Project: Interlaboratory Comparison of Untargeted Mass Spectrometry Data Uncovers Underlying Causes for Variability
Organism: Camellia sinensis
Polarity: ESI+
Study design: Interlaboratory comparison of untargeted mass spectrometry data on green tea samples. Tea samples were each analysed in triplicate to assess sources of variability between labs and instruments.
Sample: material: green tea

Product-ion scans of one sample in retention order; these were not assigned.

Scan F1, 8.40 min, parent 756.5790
184.0742 100
185.0786 6

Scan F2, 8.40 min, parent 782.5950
184.0741 100
185.0781 6
186.0784 1

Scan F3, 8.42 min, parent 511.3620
109.1014 1
119.0877 1
125.0974 1
137.0595 4
161.1343 2
177.0558 2
189.1633 3
191.1814 1
201.1630 1
207.1386 3
207.1769 1
235.1695 4
237.1833 3
245.1580 2
299.2050 1
435.3275 3
451.3190 2
453.3426 2
471.3473 100
472.3507 31
473.3564 6
474.3569 1
493.3286 1

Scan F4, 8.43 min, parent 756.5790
184.0744 100
185.0670 2
185.0794 7
186.0778 1

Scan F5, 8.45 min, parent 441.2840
71.0860 4
81.0703 3
99.0808 12
137.0600 100
138.0634 11
149.0976 10
151.1144 3
165.1283 4
179.0714 33
180.0754 4
182.0819 3
189.1290 3
207.1382 7
233.1532 7
245.1182 8
245.1913 9
246.1934 3
263.2006 15
273.1859 4
287.1689 3
305.2130 3
307.1707 3
325.1797 19
326.1833 5
343.1908 11
383.2195 3
423.2539 18
424.2588 7

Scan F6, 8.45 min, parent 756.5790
184.0741 100
185.0773 6

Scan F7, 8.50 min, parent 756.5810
184.0738 100
185.0779 7
719.3303 1

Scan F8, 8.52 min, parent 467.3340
109.1032 18
119.0864 19
121.1022 16
137.0602 21
159.1186 16
163.1459 14
173.1336 21
175.1503 16
189.1651 25
191.1797 18
217.1580 23
235.1679 49
237.1473 23
263.1694 16
299.1982 15
317.2146 14
403.3000 23
405.3160 17
407.3315 16
421.3109 18
423.3219 14
435.2497 17
449.2621 14
449.3056 100
450.3120 23
451.3208 38
452.3215 15
453.3396 21

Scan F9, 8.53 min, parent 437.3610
95.0868 14
109.1021 14
119.0856 10
123.1184 10
137.0600 9
145.1032 14
149.1329 16
159.1184 22
161.1332 10
175.1492 14
177.1653 18
187.1482 23
189.1646 100
190.1700 13
191.1803 18
201.1646 70
202.1676 10
203.1798 53
204.1832 10
207.1400 9
215.1799 18
233.1542 11
235.1699 25
245.1538 15
247.1679 13
273.1856 12
287.2011 10
391.3366 13

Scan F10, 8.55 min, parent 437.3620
95.0860 16
109.1013 19
121.1019 14
123.1171 12
133.1024 11
135.1169 13
137.0615 26
147.1165 12
149.1353 24
159.1168 26
161.1326 12
177.1657 20
187.1504 18
189.1635 100
191.1804 22
201.1651 64
202.1682 13
203.1807 58
215.1796 26
217.1955 12
229.1915 11
235.1674 15
245.1577 17
247.1710 24
285.1861 12
341.2518 19
391.3349 19
423.2483 15

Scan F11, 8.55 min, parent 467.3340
83.0495 69
109.1013 31
119.0868 40
133.1005 26
137.0604 86
173.1325 63
175.1501 39
189.1632 34
191.1800 29
201.1638 26
203.1810 24
215.1817 22
217.1619 34
233.1536 30
235.1706 86
237.1476 78
263.1704 21
317.2125 28
407.3388 28
421.3081 32
423.3268 21
425.3442 24
435.3283 41
449.3080 50
450.3127 30
451.3218 43
452.3203 42
453.3351 100

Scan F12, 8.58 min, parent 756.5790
184.0743 100
185.0779 6

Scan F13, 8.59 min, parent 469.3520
137.0602 43
189.1642 33
205.1587 24
217.1591 53
233.1535 25
235.1693 52
263.1654 27
317.2111 35
405.3140 27
423.3252 100
424.3300 38
451.3162 34

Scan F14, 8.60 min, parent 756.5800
184.0745 100
185.0783 5

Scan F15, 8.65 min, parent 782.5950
184.0743 100
185.0777 6
186.0788 1
469.3285 1

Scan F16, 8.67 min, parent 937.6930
469.3458 100
469.5198 3
469.9507 1
470.3394 58
470.9352 1
471.3386 12

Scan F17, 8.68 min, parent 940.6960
469.3321 53
469.3965 2
470.3356 100
470.4017 4
471.3387 66
471.4045 2
472.3420 13
473.3450 1

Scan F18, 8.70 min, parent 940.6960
469.3323 59
470.3353 100
470.3968 2
471.3394 71
472.3416 15
473.3459 3

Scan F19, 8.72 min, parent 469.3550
95.0863 5
175.1491 5
189.1651 17
190.1679 3
191.1444 4
205.1598 5
207.1754 8
217.1600 9
233.1550 6
235.1704 100
235.2154 4
236.1736 16
245.1545 5
263.1652 7
317.2126 3
405.3158 4
423.3272 32
424.3306 11
451.3221 15
452.3253 5

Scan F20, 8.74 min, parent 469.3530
95.0862 5
175.1493 6
189.1642 18
191.1426 3
205.1590 6
207.1747 9
217.1595 12
233.1546 8
235.1698 100
236.1731 16
245.1543 5
263.1647 9
317.2119 4
405.3165 6
423.3257 38
424.3285 13
451.3220 16
452.3234 5

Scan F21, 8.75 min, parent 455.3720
95.0861 7
109.1022 5
121.1017 6
135.1179 5
139.0764 5
147.1176 5
163.1490 5
173.1333 8
177.1641 6
187.1485 6
189.1646 8
191.1802 100
192.1831 15
201.1646 28
202.1686 5
203.1797 26
204.1828 4
205.1953 9
217.1951 17
219.1746 7
229.1592 4
233.1539 13
237.1490 8
247.1696 39
248.1732 7
265.1802 7
437.3421 34
438.3453 11

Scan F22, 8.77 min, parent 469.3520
175.1488 8
189.1645 21
205.1588 8
207.1748 11
217.1587 18
233.1539 14
235.1699 100
236.1733 15
263.1637 9
317.2133 8
405.3134 9
423.3262 48
424.3281 16
451.3217 23
452.3247 7

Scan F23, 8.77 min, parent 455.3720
95.0870 8
107.0871 5
109.1031 10
119.0867 5
121.1022 7
123.1177 5
133.1008 6
135.1180 8
137.0606 5
159.1174 5
173.1333 6
177.1635 5
189.1656 7
191.1801 100
192.1825 15
201.1634 30
203.1793 23
205.1943 9
217.1980 15
219.1743 7
229.1564 7
233.1530 15
237.1486 7
247.1693 41
248.1712 6
265.1782 7
437.3423 30
438.3485 9

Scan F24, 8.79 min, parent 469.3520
175.1483 10
189.1644 33
205.1605 8
207.1745 19
217.1592 26
233.1553 12
235.1700 100
236.1745 17
245.1516 9
263.1668 11
317.2129 13
405.3168 10
423.3273 63
424.3305 18
451.3203 23
452.3186 9
453.3015 16

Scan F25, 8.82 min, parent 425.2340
81.0706 4
107.0854 7
109.1041 6
133.1012 6
135.1185 23
137.0607 100
138.0647 5
161.1300 4
171.1167 4
177.0575 5
177.1297 18
187.1127 4
187.1478 4
189.0577 5
189.1304 7
205.1610 4
269.1506 5
283.1681 7
285.1848 15
295.1699 5
311.1646 16
313.1800 30
327.1950 6
329.2029 5
365.1937 25
366.1953 10
409.2793 4
411.2865 7

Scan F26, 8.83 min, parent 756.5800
184.0740 100
184.1109 1
185.0769 7

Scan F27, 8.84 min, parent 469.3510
137.0615 16
175.1504 10
189.1635 30
207.1753 10
217.1579 26
233.1534 12
235.1685 100
236.1742 22
263.1645 19
317.2084 10
405.3163 13
423.3251 50
424.3250 17
451.3189 38
452.3231 11
455.3187 13

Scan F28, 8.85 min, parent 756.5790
184.0739 100
184.1124 1
185.0766 7

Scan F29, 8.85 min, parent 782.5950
184.0740 100
185.0769 7
186.0768 1

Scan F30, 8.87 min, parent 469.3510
95.0861 11
109.1025 11
119.0845 14
135.1183 15
137.0602 17
189.1661 27
207.1759 14
217.1582 35
233.1531 21
235.1696 100
236.1731 23
245.1529 15
263.1647 18
405.3154 21
423.3243 75
424.3336 17
435.3236 14
451.3175 56
452.3214 23

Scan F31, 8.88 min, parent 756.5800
184.0740 100
184.1105 1
185.0759 5

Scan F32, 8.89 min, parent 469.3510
95.0875 14
119.0885 8
137.0599 17
149.1306 9
171.1183 9
175.1471 12
189.1613 16
199.1501 10
205.1577 22
207.1324 20
207.1781 14
217.1563 35
233.1551 13
235.1685 76
236.1762 9
263.1649 12
317.2065 10
357.2436 22
405.3116 15
406.3222 8
423.3243 40
424.3318 30
425.3281 9
425.3523 8
426.3437 10
451.3214 100
452.3232 33
453.3285 17

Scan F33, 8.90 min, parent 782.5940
184.0738 100
185.0772 6
186.0778 1

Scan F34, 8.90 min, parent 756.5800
184.0740 100
184.1142 1
185.0766 6
186.0796 1

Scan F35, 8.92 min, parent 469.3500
95.0853 18
109.1031 15
119.0870 31
121.1028 13
135.1150 13
137.0613 30
147.1155 15
175.1484 25
189.1581 18
189.1675 22
217.1580 69
233.1553 21
235.1698 100
236.1738 26
237.1567 13
245.1553 24
263.1648 21
317.2100 19
405.3116 23
423.3257 82
424.3281 20
425.3387 16
433.3057 14
435.3245 46
436.3268 22
451.3194 100
452.3221 28
453.3395 24

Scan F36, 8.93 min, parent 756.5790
184.0741 100
184.1133 1
185.0778 6

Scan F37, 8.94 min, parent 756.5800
184.0737 100
185.0775 6

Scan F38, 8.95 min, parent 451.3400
95.0857 10
109.1002 12
119.0852 15
121.1017 16
137.0612 23
159.1170 12
175.1454 11
187.1491 11
189.1631 18
191.1766 13
221.1569 17
259.1696 57
267.2124 11
283.2053 20
285.1823 19
299.2004 25
301.2163 14
313.2144 13
371.1604 55
372.1655 12
405.3152 92
406.3167 23
407.3303 47
408.3220 14
413.2645 37
433.3104 23
435.3253 100
436.3293 38

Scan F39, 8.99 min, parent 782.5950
184.0743 100
184.1131 1
185.0777 6
186.0780 1

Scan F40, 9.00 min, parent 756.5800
184.0739 100
185.0764 7
186.0759 1

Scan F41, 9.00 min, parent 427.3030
71.0853 6
93.0712 4
99.0815 15
107.0854 7
109.1006 6
135.1173 28
137.0606 100
138.0640 13
151.0739 4
177.0898 3
179.0714 6
193.1571 4
221.1514 4
231.2115 5
235.1700 3
249.2245 5
259.1702 8
275.1667 5
277.2117 3
287.1631 5
291.2324 11
303.1528 4
311.2930 4
329.2158 6
371.2217 4
387.2525 8
395.2580 4
409.2759 7

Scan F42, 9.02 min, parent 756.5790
184.0738 100
185.0769 6

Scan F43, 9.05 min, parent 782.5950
184.0738 100
185.0770 6
186.0751 1

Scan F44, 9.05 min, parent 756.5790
184.0737 100
185.0768 6

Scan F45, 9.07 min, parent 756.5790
184.0740 100
184.1115 1
185.0772 6
186.0789 1

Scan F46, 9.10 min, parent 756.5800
184.0739 100
185.0768 7
186.0782 1

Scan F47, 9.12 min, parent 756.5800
184.0740 100
184.1104 1
185.0772 6

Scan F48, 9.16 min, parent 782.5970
184.0742 100
184.1115 1
185.0770 7

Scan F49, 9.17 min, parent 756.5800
184.0741 100
184.1125 1
185.0771 6

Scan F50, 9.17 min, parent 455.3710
95.0862 33
109.1035 29
119.0863 19
123.1140 25
131.0873 21
133.1007 39
137.0607 75
147.1184 26
149.1304 25
189.1648 30
203.1834 22
205.1625 23
207.1769 71
219.1776 20
233.1505 24
285.1875 42
286.1823 20
339.2961 37
379.2795 26
414.2703 20
437.3433 100
438.3426 53

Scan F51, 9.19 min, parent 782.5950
184.0738 100
184.1104 1
185.0765 7
186.0764 1
